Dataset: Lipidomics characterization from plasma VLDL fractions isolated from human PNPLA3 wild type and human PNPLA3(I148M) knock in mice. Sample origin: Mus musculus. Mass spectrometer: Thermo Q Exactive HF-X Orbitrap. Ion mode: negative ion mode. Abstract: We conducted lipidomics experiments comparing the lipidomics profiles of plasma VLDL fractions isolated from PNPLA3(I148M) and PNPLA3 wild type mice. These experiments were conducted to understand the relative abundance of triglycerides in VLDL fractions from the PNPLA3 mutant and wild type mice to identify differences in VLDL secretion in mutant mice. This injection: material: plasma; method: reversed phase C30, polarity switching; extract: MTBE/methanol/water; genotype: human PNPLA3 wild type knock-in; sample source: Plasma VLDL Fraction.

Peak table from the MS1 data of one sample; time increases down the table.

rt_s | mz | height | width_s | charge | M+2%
848 | 224.9563 | 1.3e5 | 18 | - | -
848 | 250.1601 | 1.0e5 | 63 | - | -
848 | 249.1202 | 7.6e4 | 7 | - | -
848 | 287.0987 | 9.1e4 | 18 | - | -
848 | 262.9898 | 8.3e4 | 25 | - | -
848 | 285.9093 | 8.0e4 | 12 | - | -
849 | 555.4988 | 1.1e5 | 17 | - | -
849 | 357.1165 | 8.4e4 | 20 | - | -
849 | 540.9240 | 7.1e4 | 11 | - | -
849 | 576.8829 | 6.3e4 | 11 | - | -
850 | 249.9639 | 1.3e5 | 12 | - | -
850 | 280.0901 | 1.0e5 | 45 | - | -
850 | 658.8202 | 7.1e4 | 12 | - | -
850 | 414.1250 | 6.8e4 | 15 | - | -
851 | 500.9069 | 8.3e4 | 23 | - | -
851 | 602.8543 | 7.2e4 | 8 | - | -
852 | 259.9361 | 1.1e5 | 78 | - | -
852 | 303.9144 | 8.2e4 | 6 | - | -
852 | 719.5872 | 6.5e4 | 13 | - | -
853 | 346.9974 | 7.8e4 | 11 | - | -
853 | 456.8982 | 7.3e4 | 11 | - | -
853 | 350.8679 | 5.9e4 | 11 | - | -
854 | 358.8991 | 6.4e4 | 11 | - | -
855 | 229.1086 | 6.3e4 | 18 | - | -
855 | 399.9600 | 5.9e4 | 7 | - | -
855 | 539.5051 | 7.0e4 | 5 | - | -
855 | 500.4398 | 5.4e4 | 6 | - | -
856 | 790.5408 | 1.3e5 | 7 | - | -
856 | 582.8832 | 6.2e4 | 8 | - | -
858 | 249.2141 | 9.7e4 | 16 | - | -
858 | 616.8706 | 7.8e4 | 14 | - | -
858 | 209.1543 | 5.9e4 | 7 | - | -
859 | 830.5934 | 9.3e4 | 18 | - | -
859 | 231.0485 | 6.6e4 | 10 | - | -
860 | 287.0696 | 9.4e4 | 36 | - | -
860 | 212.9649 | 8.1e4 | 31 | - | -
860 | 285.9093 | 6.1e4 | 10 | - | -
861 | 245.9891 | 1.1e5 | 211 | - | -
861 | 556.8714 | 7.5e4 | 10 | - | -
861 | 772.9595 | 6.3e4 | 16 | - | -
861 | 793.6293 | 5.6e4 | 10 | - | -
862 | 411.3853 | 8.4e4 | 20 | - | -
863 | 248.7298 | 1.4e5 | 37 | - | -
863 | 701.5857 | 7.4e4 | 56 | - | -
863 | 922.5802 | 5.8e4 | 5 | - | -
863 | 509.4943 | 5.7e4 | 8 | - | -
863 | 208.0726 | 1.1e5 | 136 | - | -
863 | 455.1520 | 9.2e4 | 38 | - | -
863 | 642.8076 | 8.5e4 | 13 | - | -
864 | 224.9521 | 1.4e5 | 35 | - | -
864 | 372.1272 | 7.8e4 | 8 | - | -
864 | 230.0977 | 6.1e4 | 7 | - | -
865 | 495.4792 | 6.4e4 | 4 | - | -
866 | 248.9374 | 1.9e5 | 12 | - | -
866 | 414.1253 | 7.5e4 | 18 | - | -
867 | 536.8643 | 9.9e4 | 84 | - | -
867 | 369.1032 | 9.8e4 | 89 | - | -
867 | 735.5826 | 8.3e4 | 21 | - | -
867 | 770.9618 | 7.5e4 | 10 | - | -
867 | 731.6230 | 7.3e4 | 30 | - | -
868 | 550.9456 | 1.1e5 | 29 | - | -
868 | 362.9417 | 7.4e4 | 9 | - | -
868 | 581.5279 | 7.3e4 | 7 | - | -
868 | 352.8545 | 7.2e4 | 7 | - | -
869 | 470.9395 | 1.5e5 | 10 | - | -
869 | 346.9976 | 7.2e4 | 22 | - | -
869 | 690.9559 | 6.7e4 | 16 | - | -
869 | 231.0486 | 6.7e4 | 25 | - | -
869 | 342.0538 | 6.3e4 | 14 | - | -
869 | 457.1674 | 5.5e4 | 6 | - | -
870 | 396.8917 | 9.2e4 | 32 | - | -
870 | 455.4118 | 7.4e4 | 18 | - | -
870 | 456.8982 | 6.6e4 | 10 | - | -
870 | 844.9494 | 6.3e4 | 6 | - | -
870 | 243.0605 | 9.5e4 | 78 | - | -
870 | 528.4705 | 5.6e4 | 10 | - | -
871 | 1097.8615 | 1.5e5 | 9 | - | -
871 | 249.1184 | 9.9e4 | 28 | - | -
871 | 500.9069 | 9.7e4 | 18 | - | -
871 | 413.0909 | 8.0e4 | 23 | - | -
871 | 218.0781 | 7.1e4 | 15 | - | -
871 | 311.0480 | 6.7e4 | 4 | - | -
871 | 719.5887 | 6.5e4 | 5 | - | -
871 | 590.8980 | 6.3e4 | 23 | - | -
872 | 1044.8587 | 1.3e5 | 10 | 1 | -
872 | 582.9095 | 8.7e4 | 19 | - | -
872 | 1110.8808 | 8.5e4 | 5 | - | -
872 | 640.6263 | 8.4e4 | 6 | - | -
872 | 358.0868 | 8.1e4 | 25 | - | -
872 | 535.9356 | 5.5e4 | 9 | - | -
873 | 313.0470 | 8.3e4 | 9 | - | -
873 | 358.8995 | 8.0e4 | 31 | - | -
873 | 209.1542 | 7.2e4 | 18 | - | -
874 | 357.1530 | 7.8e4 | 24 | - | -
874 | 393.9437 | 7.1e4 | 9 | - | -
874 | 427.9719 | 6.0e4 | 10 | - | -
875 | 1075.8869 | 7.0e4 | 7 | - | -
876 | 303.9141 | 1.4e5 | 23 | - | -
876 | 534.9320 | 7.8e4 | 26 | - | -
876 | 209.9266 | 6.7e4 | 11 | - | -
877 | 236.9298 | 1.3e5 | 30 | - | -
877 | 355.0872 | 9.3e4 | 14 | - | -
877 | 560.8773 | 8.1e4 | 14 | - | -
877 | 659.4677 | 7.4e4 | 14 | - | -
877 | 350.8679 | 5.4e4 | 14 | - | -
877 | 222.8785 | 5.4e4 | 14 | - | -
877 | 231.1103 | 6.3e4 | 6 | - | -
877 | 666.5106 | 6.1e4 | 9 | - | -
877 | 770.9631 | 5.5e4 | 9 | - | -
877 | 212.9650 | 5.4e4 | 11 | - | -
878 | 353.9551 | 9.8e4 | 33 | - | -
878 | 756.9459 | 9.3e4 | 80 | - | -
878 | 642.8081 | 7.1e4 | 11 | - | -
878 | 610.8429 | 7.1e4 | 33 | - | -
878 | 428.1018 | 7.0e4 | 7 | - | -
878 | 472.9361 | 6.9e4 | 14 | - | -
878 | 301.5272 | 6.2e4 | 23 | - | -
878 | 495.4794 | 6.1e4 | 11 | - | -
879 | 898.5811 | 9.1e4 | 10 | - | -
879 | 249.2141 | 8.8e4 | 12 | - | -
879 | 237.0758 | 8.2e4 | 51 | - | -
879 | 638.8137 | 6.5e4 | 27 | - | -
880 | 766.5409 | 1.9e5 | 8 | 1 | -
880 | 229.1081 | 5.8e4 | 14 | - | -
881 | 249.9639 | 1.5e5 | 7 | - | -
881 | 840.9466 | 8.1e4 | 47 | - | -
881 | 507.2082 | 7.5e4 | 39 | - | -
882 | 236.9298 | 1.5e5 | 11 | - | -
882 | 582.8826 | 8.8e4 | 30 | - | -
883 | 500.4398 | 7.3e4 | 7 | - | -
884 | 726.6457 | 1.2e5 | 32 | - | -
884 | 278.1111 | 7.9e4 | 9 | - | -
884 | 658.8206 | 7.0e4 | 16 | - | -
885 | 249.9640 | 1.6e5 | 8 | - | -
885 | 814.6024 | 9.2e4 | 35 | - | -
885 | 458.8947 | 6.4e4 | 7 | - | -
886 | 224.9498 | 8.3e4 | 6 | - | -
886 | 528.4697 | 5.8e4 | 5 | - | -
887 | 357.1161 | 9.9e4 | 37 | - | -
887 | 290.1195 | 7.3e4 | 25 | - | -
887 | 262.9898 | 7.0e4 | 17 | - | -
888 | 446.9067 | 1.7e5 | 5 | - | -
888 | 514.8939 | 1.1e5 | 106 | - | -
888 | 539.5053 | 9.9e4 | 23 | - | -
888 | 495.4791 | 9.1e4 | 9 | - | -
888 | 362.9417 | 7.4e4 | 11 | - | -
888 | 371.9015 | 6.3e4 | 15 | - | -
888 | 497.4586 | 6.1e4 | 10 | - | -
889 | 207.9310 | 1.8e5 | 8 | - | -
889 | 250.9808 | 1.5e5 | 36 | - | -
889 | 232.9320 | 1.3e5 | 17 | - | -
889 | 285.9094 | 7.5e4 | 6 | - | -
889 | 248.9323 | 7.5e4 | 5 | - | -
889 | 794.9507 | 5.4e4 | 10 | - | -
890 | 329.1587 | 7.4e4 | 20 | - | -
891 | 346.9977 | 7.4e4 | 13 | - | -
891 | 534.9322 | 7.2e4 | 4 | - | -
891 | 427.9718 | 5.9e4 | 4 | - | -
892 | 247.7951 | 7.6e4 | 27 | - | -
892 | 372.1272 | 7.4e4 | 20 | - | -
892 | 292.0904 | 6.2e4 | 5 | - | -
892 | 249.2142 | 1.0e5 | 9 | - | -
893 | 552.9427 | 1.0e5 | 51 | - | -
893 | 576.8819 | 6.8e4 | 11 | - | -
894 | 231.1103 | 6.7e4 | 20 | - | -
895 | 249.9639 | 1.3e5 | 11 | - | -
895 | 719.5873 | 5.7e4 | 13 | - | -
896 | 249.0145 | 9.1e4 | 6 | - | -
896 | 640.8105 | 8.9e4 | 33 | - | -
896 | 339.9047 | 8.0e4 | 45 | - | -
896 | 278.1110 | 7.5e4 | 13 | - | -
896 | 472.9359 | 7.0e4 | 17 | - | -
896 | 355.0872 | 6.8e4 | 12 | - | -
897 | 742.5408 | 1.9e5 | 10 | - | -
897 | 659.4669 | 9.7e4 | 10 | - | -
897 | 357.1526 | 6.8e4 | 4 | - | -
898 | 762.6024 | 7.5e4 | 11 | - | -
898 | 497.4589 | 5.6e4 | 8 | - | -
899 | 306.9195 | 6.6e4 | 17 | - | -
899 | 224.9547 | 1.5e5 | 41 | - | -
899 | 287.0696 | 6.5e4 | 10 | - | -
900 | 231.0482 | 1.1e5 | 11 | - | -
900 | 248.8300 | 1.0e5 | 15 | - | -
900 | 731.6238 | 6.8e4 | 13 | - | -
900 | 560.8765 | 6.7e4 | 8 | - | -
900 | 349.8750 | 5.5e4 | 8 | - | -
901 | 582.9092 | 7.8e4 | 17 | - | -
901 | 301.5247 | 5.7e4 | 12 | - | -
903 | 507.2078 | 7.4e4 | 7 | - | -
904 | 856.6084 | 1.5e5 | 9 | 1 | -
904 | 202.9180 | 8.4e4 | 44 | - | -
905 | 471.9436 | 9.0e4 | 23 | - | -
905 | 393.9436 | 7.5e4 | 9 | - | -
905 | 414.1248 | 6.0e4 | 25 | - | -
906 | 770.9612 | 7.7e4 | 12 | - | -
906 | 249.0145 | 6.5e4 | 11 | - | -
907 | 284.9430 | 7.7e4 | 10 | - | -
907 | 357.1530 | 7.6e4 | 9 | - | -
907 | 582.8820 | 7.4e4 | 7 | - | -
907 | 278.1112 | 7.0e4 | 11 | - | -
